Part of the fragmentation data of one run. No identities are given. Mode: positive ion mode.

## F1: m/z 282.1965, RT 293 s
strong (>30%): 184.1116 185.1141 231.0023
medium (5-30%): 111.1207 121.1062 145.0982 156.0825 168.0811 169.0890 171.0981 182.0622 183.1057 198.1257 207.8917 210.1246 211.1298 212.1432 213.1497 217.1587 228.0202 230.9025 259.1165

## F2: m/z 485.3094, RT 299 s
strong (>30%): 207.0406 337.2534 412.2896
medium (5-30%): 182.0733 187.1083 193.1182 209.1336 211.1505 225.1654 232.0294 234.8362 253.1414 278.1919 288.1895 305.0774 307.0830 358.2227 398.0782 406.1241 413.2580 436.4146 470.2736

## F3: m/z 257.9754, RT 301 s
strong (>30%): 136.9262 162.1252 177.9129 178.9650 181.0352 188.8956 191.9387 198.1538 198.9251 203.9674 210.9535 213.1592 234.9507 235.0128 252.1825
medium (5-30%): 190.9418 206.0506 214.9559 233.0640 236.9481 256.1297 256.2667

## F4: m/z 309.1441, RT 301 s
strong (>30%): 116.9482 121.0231 123.1165 137.0963 140.9543 158.1483 177.0167 181.0834 191.0793 229.9599 236.1461 237.1351 241.9219 242.9229 249.9748 252.9226 253.1474 285.8927 297.9610 307.1559 307.1838 309.1442

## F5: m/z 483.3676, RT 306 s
strong (>30%): 337.2534 338.2516 407.1350 412.2823
medium (5-30%): 92.9826 107.0857 149.1006 152.1122 158.0782 185.1257 209.1247 211.1559 221.0980 227.1416 234.1531 237.1657 254.1523 263.1951 265.1911 363.3789 381.1151 409.4716

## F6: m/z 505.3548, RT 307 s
strong (>30%): 183.0924 208.1214 236.1584 250.1731 264.2682 308.1578 317.0715 324.3104 334.3913 336.9293 340.7469 383.1071 391.2727 400.2249 446.8665 450.5302 455.6990 464.7724 486.2436 487.4978 495.4178 502.4377

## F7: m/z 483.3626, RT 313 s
strong (>30%): 337.2505 412.2847
medium (5-30%): 121.0298 133.0600 136.9334 158.0824 189.1257 211.0897 223.1421 228.1469 237.1078 240.9295 245.1151 252.1670 262.2470 295.3389 296.2186 368.9017 413.2919 413.3234 414.2926 430.2910

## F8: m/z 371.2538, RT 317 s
strong (>30%): 90.9745 114.9934 133.1011 149.0131 155.0078 161.1307 164.9836 203.1398 225.7837 249.8993 257.9773 258.0061 261.9373 265.2819 268.9642 279.8672 309.1334 314.8849 327.1985 330.2007 333.1622 347.2178

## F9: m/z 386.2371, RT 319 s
strong (>30%): 117.0514 139.0068 158.9979 183.0670 185.0690 185.1015 196.9090 201.0791 204.1038 219.0879 220.0898 231.0840 232.9880 238.1014 247.1443 292.9660 303.1435 305.0351 328.1820 343.0595 350.2656 371.0296

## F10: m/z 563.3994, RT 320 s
strong (>30%): 110.0385 141.0179 215.9723 219.0161 223.0106 250.1766 251.1780 260.2324 283.0146 283.0657 293.0508 297.9124 302.2498 328.9898 329.2137 335.1483 352.6943 451.8274 452.9408 487.8223 520.1729 561.3298

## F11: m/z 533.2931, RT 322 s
strong (>30%): 104.1036 155.1216 187.0316 209.0094 236.8713 247.1129 269.8721 278.8987 299.0748 304.1560 306.1308 313.9917 330.1642 353.1057 404.0840 418.1231 432.9940 443.1962 445.2685 472.2722 489.2889 505.8826

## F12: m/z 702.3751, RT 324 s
strong (>30%): 262.2497
medium (5-30%): 131.0857 196.2084 203.1891 247.2349 251.1213 261.0373 263.2631 264.2656 280.2661 282.1022 369.1570 377.2467 398.9950 437.1888 504.0400 561.2640 601.8594 698.6454 699.3680 699.7927 700.3515

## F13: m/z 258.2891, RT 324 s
strong (>30%): 95.0862 134.9443 136.0843 136.9214 157.0487 181.0136 189.9171 197.0681 197.1323 198.9108 201.0810 210.8926 215.9753 216.9235 219.0863 220.0661 234.9438 234.9540 237.0398 242.9474 253.0901 256.1964

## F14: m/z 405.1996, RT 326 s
strong (>30%): 126.0220 149.1297 193.9346 230.1384 231.0174 247.1224 262.2626 264.2616 266.9409 279.9470 281.8818 284.1218 298.8203 307.9550 308.2695 309.9526 310.1033 332.0269 340.9341 356.0367 368.8704 403.3315

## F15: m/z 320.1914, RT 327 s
strong (>30%): 97.0663 119.0864 124.9896 133.1033 139.0701 145.0478 146.0563 181.0082 183.0706 194.9281 197.0345 198.0556 198.1272 199.1266 209.1504 210.0956 226.1194 228.9196 243.9163 285.1458 292.1774 318.2346

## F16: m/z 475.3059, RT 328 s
strong (>30%): 250.1757
medium (5-30%): 121.0996 150.0936 155.0745 157.0462 163.0869 215.1337 220.9291 228.0832 247.1129 251.1812 275.0201 275.1356 301.9766 305.1252 325.8387 338.3845 345.8281 350.2653 354.9407 398.8241 420.2748

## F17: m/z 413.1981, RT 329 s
strong (>30%): 94.0642 210.1446 242.8946 244.0188 262.2472 263.2543 301.1418 303.0878 354.0375 356.1579 367.1328 384.0360 410.2397 410.3673 410.9867 411.1442 411.4308
medium (5-30%): 183.8443 264.2719 270.0192 319.8272 388.1249

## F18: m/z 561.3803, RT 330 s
strong (>30%): 116.0479 119.1016 151.1146 160.0762 206.1561 214.0432 265.0050 271.0537 273.0661 283.0192 289.1288 334.8605 356.6639 360.9240 385.2014 397.1642 398.2240 409.9222 422.8902 432.8408 496.1351 558.3088

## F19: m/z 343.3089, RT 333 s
strong (>30%): 240.2306 241.2362
medium (5-30%): 90.9269 124.0878 130.9946 150.0668 150.0888 163.1098 165.1753 179.9868 183.1700 192.1370 220.9527 224.0194 224.1714 247.0722 256.0848 265.1098 280.8266 284.1283 311.0467 318.8954

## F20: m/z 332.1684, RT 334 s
strong (>30%): 97.0624 105.0746 109.1031 123.1142 132.0926 136.9330 141.0936 147.1195 156.0340 169.0915 173.1295 180.1203 194.1008 222.0784 233.1580 237.9907 239.2020 242.0641 254.8759 263.9153 293.0509 294.0398

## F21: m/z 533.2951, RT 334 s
strong (>30%): 104.1056 133.0963 176.1990 178.1143 224.1057 227.1371 244.9710 253.1596 272.9542 277.1363 312.9413 313.1984 323.2210 356.1509 372.2068 375.0268 377.1304 405.9984 425.2302 426.9517 456.7353 478.0943

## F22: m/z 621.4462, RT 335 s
strong (>30%): 137.0541 231.1684 233.1699 331.1411 353.1914 376.0682 385.1386 398.9469 408.9756 413.2614 424.8404 428.1410 437.1875 470.4267 477.9899 494.0754 495.9175 527.0680 543.5905 555.3239 582.4252 618.4860

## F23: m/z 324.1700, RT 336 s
strong (>30%): 126.0308 262.2504
medium (5-30%): 90.9382 105.0709 121.0600 123.0367 128.0385 137.0517 143.0625 147.0753 157.1732 218.1037 241.1572 243.0867 259.1993 263.7242 269.0974 282.1151 282.2355 288.0228 303.0029 307.1795

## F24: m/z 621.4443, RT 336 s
strong (>30%): 118.9798 121.1016 219.1308 278.1609 295.1496 309.2025 339.0507 351.2936 403.1997 435.0044 437.1865 437.2281 479.0562 494.2211 499.1937 505.2061 514.9741 529.8586 566.7794 578.2086 589.2107 605.2862

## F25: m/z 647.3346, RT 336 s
strong (>30%): 126.0285 219.2162 262.2547 270.0710 350.0417 368.0486
medium (5-30%): 117.0899 205.1967 220.0539 231.1743 284.0540 312.0756 332.0216 370.0441 379.2164 384.9392 418.2284 426.6553 438.9528 504.5711 509.3617 569.2841

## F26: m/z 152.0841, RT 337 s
strong (>30%): 87.0221 105.0347 114.0369 124.0054 138.0214
medium (5-30%): 110.0051 111.0514 112.9767 113.0211 117.0406 117.9272 121.0864 125.0051 131.0406 133.0030 142.0124 144.9855 147.0235

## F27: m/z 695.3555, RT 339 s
strong (>30%): 164.0772 171.0225 215.1804 243.2220 259.1997 261.2175 263.2465 280.2633 328.6616 357.1491 358.6703 360.6595 430.2527 437.1942 511.5705 527.8868 531.7764 561.7782 579.6750 596.0046 615.8215 690.7137

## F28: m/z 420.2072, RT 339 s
strong (>30%): 111.1143 135.1201 167.0350 189.1608 197.9940 215.9490 226.1474 234.1864 241.0278 266.0862 271.9459 276.2650 321.1350 322.9936 350.0829 352.0316 352.3993 366.0332 367.0278 382.7172 413.1930 417.2528

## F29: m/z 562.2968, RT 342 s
strong (>30%): 283.0186
medium (5-30%): 155.0793 158.9574 169.0861 189.0976 262.1139 263.0427 284.0386 287.0812 301.0293 302.2533 307.1621 319.0727 320.2577 347.1800 366.0769 369.9370 390.3510 396.8823 435.0502 454.9632 466.8203

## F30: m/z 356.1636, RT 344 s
strong (>30%): 101.0557 105.0786 130.9998 133.1078 147.0312 161.1355 163.1478 171.0874 175.0306 194.0958 196.1116 217.0388 219.0208 219.0552 228.0571 228.0860 237.0607 275.1241 276.1251 293.0536 311.0636 313.1450

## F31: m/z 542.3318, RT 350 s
strong (>30%): 264.2673
medium (5-30%): 117.0751 184.0726 219.0398 219.0752 265.2797 282.2762 285.1358 289.1425 291.9345 302.9632 304.1457 312.0199 332.0259 348.1491 358.6628 366.1498 367.1483 380.0470 395.4778 404.4884 496.2462

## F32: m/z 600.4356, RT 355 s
strong (>30%): 104.1105 582.3976
medium (5-30%): 127.1146 132.1030 135.0645 187.0152 187.1514 233.1670 289.1602 315.1494 352.9672 358.6664 385.2013 386.1472 407.1343 437.1995 438.1864 452.9789 533.2787 570.3727 583.4042 598.3243

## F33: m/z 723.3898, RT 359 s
strong (>30%): 143.0842 163.0597 163.1505 171.1175 181.1690 187.1445 201.1601 222.1289 229.1737 267.2010 275.0334 331.1343 349.2009 357.1567 358.6553 383.1736 434.9845 437.1915 437.2789 489.1115 568.3310 690.1334

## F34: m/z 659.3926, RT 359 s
strong (>30%): 315.0402 335.2534 424.3693 437.1953 548.9081 641.6571
medium (5-30%): 127.0362 155.0671 175.1493 181.1181 294.1901 311.0503 325.1458 330.0486 330.2150 337.1519 369.1953 378.2758 457.4678 463.2200 537.2661 549.2533

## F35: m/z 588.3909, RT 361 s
strong (>30%): 104.1058 183.8526 184.0734 185.0717 320.2548 331.1598 333.1622 383.1615 469.8665
medium (5-30%): 60.0677 175.1283 289.1595 329.1563 331.2576 332.2606 358.1543 422.1460 477.8080 491.4695 493.0107 495.7500 529.3378

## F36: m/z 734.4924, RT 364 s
strong (>30%): 437.1912 438.1940
medium (5-30%): 115.0764 135.0536 211.0253 212.9786 233.1668 313.1349 317.1806 321.1274 322.2340 394.1511 421.2052 435.2786 439.2061 454.1909 533.2592 571.2282 576.2435 626.3163 653.3401 699.3865

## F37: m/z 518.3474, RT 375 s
strong (>30%): 184.0725
medium (5-30%): 76.9354 105.0727 122.0676 129.9694 136.0822 138.1377 155.1070 161.0096 163.1461 170.7990 177.0088 233.2377 244.2161 245.2396 263.2452 326.9647 335.2560 382.1340 394.3300 500.3132 515.3699

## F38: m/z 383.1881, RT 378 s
strong (>30%): 156.0349 221.1202 302.1450
medium (5-30%): 119.0852 130.9969 138.0229 140.9849 147.0296 163.0743 164.0365 166.0796 168.0372 171.1189 182.0327 191.0379 212.1229 228.0622 283.8802 293.0532 303.1541 367.1948 381.1206

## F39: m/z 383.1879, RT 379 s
strong (>30%): 103.1009 123.1055 146.0156 156.0353 177.0988 181.1718 183.0385 210.0756 219.0483 219.9157 221.1207 228.0526 253.1410 285.1225 293.0565 294.0570 296.0538 302.1450 354.2777 367.2010 381.1266 381.3871

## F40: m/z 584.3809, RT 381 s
strong (>30%): 525.2817 526.2934
medium (5-30%): 104.1078 181.0031 184.0709 248.1687 265.0518 274.9445 275.0473 277.1700 289.1739 302.1517 303.2199 305.2021 315.1747 360.6788 398.4788 481.2671 524.7914 530.1854 551.3875 582.2614

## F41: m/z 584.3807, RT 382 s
strong (>30%): 111.0809 525.2832 526.2813 527.2914
medium (5-30%): 123.0857 159.0281 184.0686 203.0107 256.1011 277.0044 295.1231 302.1430 310.8576 383.1617 394.1481 398.0817 446.3408 481.2427 482.2580 502.3128 556.3199 581.2918

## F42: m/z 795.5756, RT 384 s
strong (>30%): 239.0515 277.2231 294.1938 295.1641 301.1440 365.1225 368.1943 381.2628 388.3451 391.2845 495.7856 501.3586 504.1880 518.3228 519.2211 554.6077 577.9853 586.0328 645.5861 667.2474 699.0198 755.2776

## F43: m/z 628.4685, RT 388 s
strong (>30%): 610.4304 611.4399
medium (5-30%): 104.1064 166.9632 172.2117 183.1167 227.1377 279.1319 291.0785 304.1634 311.2390 315.2668 343.2057 356.8374 444.1738 447.2833 459.2581 463.2977 531.2494 553.1511 563.3037 624.4515

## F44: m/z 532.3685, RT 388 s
strong (>30%): 108.0870 146.9779 159.1160 161.1333 177.1306 184.0767 239.0331 243.2116 243.2364 261.2190 263.2436 267.2371 277.1412 281.1340 293.0548 294.1359 333.1551 333.1951 345.1183 447.1402 453.2212 523.9621

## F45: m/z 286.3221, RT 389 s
strong (>30%): 104.1070 110.9760 118.0159 132.9587 133.0919 135.9961 136.9308 146.0955 149.9450 154.9399 156.0900 162.9434 178.9363 180.9577 182.9966 189.1226 209.0383 210.0178 225.9392 237.1196 255.0318 284.3231

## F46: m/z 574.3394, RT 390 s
strong (>30%): 119.0829 305.1776 313.2765 367.2132 389.3057 390.3097
medium (5-30%): 109.0720 151.1172 153.1252 159.1158 173.0144 173.1418 235.1774 264.1548 267.1946 301.1576 305.2054 313.3051 315.2699 324.9521 354.2925 372.0500

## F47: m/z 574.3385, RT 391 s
strong (>30%): 313.2657 389.3043 390.3078
medium (5-30%): 93.0688 104.1054 133.0642 133.1033 135.1139 149.1393 173.0206 179.1013 184.0735 305.1308 307.1519 309.1647 310.1486 310.2082 314.2668 359.1453 387.2859 431.5126 456.9866

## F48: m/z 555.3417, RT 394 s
strong (>30%): 289.1517
medium (5-30%): 95.0862 104.1057 139.1476 184.0469 185.0040 195.0282 233.0865 240.2406 257.2460 290.1587 291.0137 303.2314 307.1624 313.2729 315.1497 359.1644 369.0768 372.9181 458.6522 496.3261 528.7516

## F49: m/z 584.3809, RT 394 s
strong (>30%): 525.2804
medium (5-30%): 103.9596 184.0758 189.1582 242.2036 242.2859 315.2001 320.1895 360.2932 414.4200 425.2668 459.2494 469.2885 481.2492 518.3197 526.2787 527.2880 539.7742 562.3669 581.3605 582.3139 582.3608

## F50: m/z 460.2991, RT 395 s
strong (>30%): 161.1380 174.0774 176.9892 286.1989 339.2956 342.2625 417.2358 419.2510
medium (5-30%): 120.9684 123.0765 173.0272 176.1250 244.2767 300.9016 325.1704 334.9586 371.2321 374.2794 401.2361 405.2279 416.1796 418.2384

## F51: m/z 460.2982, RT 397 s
strong (>30%): 164.0033 165.1318 174.0730 176.9914 218.1129 219.0723 228.9859 230.1384 286.1989 287.2065 318.9523 342.2548 346.2169 391.1425 399.2238 417.2303 419.2566 420.2563
medium (5-30%): 123.0789 208.1299 393.1762 402.2379

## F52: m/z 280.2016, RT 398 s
strong (>30%): 68.0200 90.0315 102.9270 104.1060 111.1144 118.9183 130.9810 136.9316 153.0760 154.9425 160.0436 162.9467 162.9727 166.9940 175.0888 180.9603 184.0699 209.0067 217.0561 224.1277 226.1457 244.0502

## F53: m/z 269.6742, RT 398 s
strong (>30%): 97.0585 98.9838 104.1078 107.0836 113.0593 130.0215 136.9274 152.9947 163.1201 169.0139 179.1015 182.1133 184.0723 187.0263 190.9940 192.9574 199.0317 210.9737 211.0951 229.0643 240.0988 242.0178

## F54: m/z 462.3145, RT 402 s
strong (>30%): 417.2349 419.2528 420.2592
medium (5-30%): 120.9675 121.0601 182.0621 184.0521 184.0764 193.9899 195.0119 204.0524 239.0634 289.1862 290.1313 292.2962 293.2962 301.1781 310.9553 340.3114 387.2275 391.1973 418.2376

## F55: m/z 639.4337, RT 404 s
strong (>30%): 105.1093 123.1209 242.1696 281.1371 299.9879 344.1057 363.1133 365.1833 377.2780 389.2633 439.3042 445.2662 453.2264 482.2516 496.2199 501.3444 504.3366 505.3460 538.2957 547.2869 595.2452 596.2670

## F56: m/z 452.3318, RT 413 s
strong (>30%): 280.2977 281.2983
medium (5-30%): 98.0908 119.0518 135.1180 140.1427 155.0113 174.9020 201.0925 240.9293 264.2392 270.2650 270.3189 279.1352 282.2999 298.3094 299.3059 350.2062 356.2399 361.2878 378.2785 405.2297

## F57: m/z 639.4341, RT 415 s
strong (>30%): 113.0722 162.0443 184.8906 270.3125 293.1801 293.2220 298.3187 307.2329 323.3723 348.2760 355.2228 363.2108 365.1368 382.2159 385.1008 421.1371 465.3180 500.3613 504.3718 602.3247 610.4228 621.3720

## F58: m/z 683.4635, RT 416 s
strong (>30%): 125.0032 254.1525 270.3078 319.1501 320.2303 320.9751 322.1779 370.1833 381.1893 385.1555 396.2495 452.1501 453.1919 477.1953 483.3761 490.3589 521.5460 534.2312 563.4033 587.2723 643.0758 679.4574

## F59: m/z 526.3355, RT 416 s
strong (>30%): 341.3036
medium (5-30%): 95.0882 98.9826 102.1171 106.0481 132.0950 133.0816 173.0217 184.0726 247.2180 253.0968 270.3257 283.2604 303.2789 310.2017 342.3070 344.3090 354.3115 373.0991 471.2804 492.2864 524.3804

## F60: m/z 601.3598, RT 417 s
strong (>30%): 341.3041
medium (5-30%): 95.0824 155.0075 173.0160 181.1236 184.0685 249.1919 253.2805 276.1603 291.1600 305.1691 335.0796 342.3054 363.2273 462.1288 471.3261 479.8116 495.7502 520.3145 534.3181 544.1998 577.8035

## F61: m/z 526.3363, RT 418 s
strong (>30%): 155.0106 184.0742 341.3044
medium (5-30%): 95.0861 106.0512 109.1030 133.1009 152.1659 173.0204 219.1721 236.1564 242.0372 267.2693 285.2715 308.2884 340.7865 342.3106 354.3007 380.2211 417.2482 506.3792 524.3784

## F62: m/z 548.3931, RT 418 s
strong (>30%): 146.9813 184.0731 208.0002 264.1673 270.3179 275.1287 317.2140 341.3009 461.2596 487.3139 545.3622
medium (5-30%): 104.1051 120.9659 133.0848 186.0766 265.0512 278.1544 294.1385 329.1123 342.3057 417.0815 487.3737

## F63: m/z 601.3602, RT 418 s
strong (>30%): 332.2328 341.3057 342.3044
medium (5-30%): 107.0854 133.0825 137.0540 151.1438 201.1287 210.0983 267.2642 271.3256 306.1584 311.8788 319.1830 333.2357 392.3024 402.0617 417.2116 419.1898 425.2466 436.8123 537.3023

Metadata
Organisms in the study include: Acropora, Porites
MS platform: maXis
Study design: Coral holobionts on remote reef islands were sampled along transects across the interface with competing algae or other corals. Samples A to E run from coral, through the interaction zone, into the competitor. The study tests how self versus non-self interactions change the coral metabolome.
Method: maXis qTOF positive mode
Setting: Starbuck island
Transect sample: A
Extract: 70% methanol
Material: coral or algae tissue disc
Data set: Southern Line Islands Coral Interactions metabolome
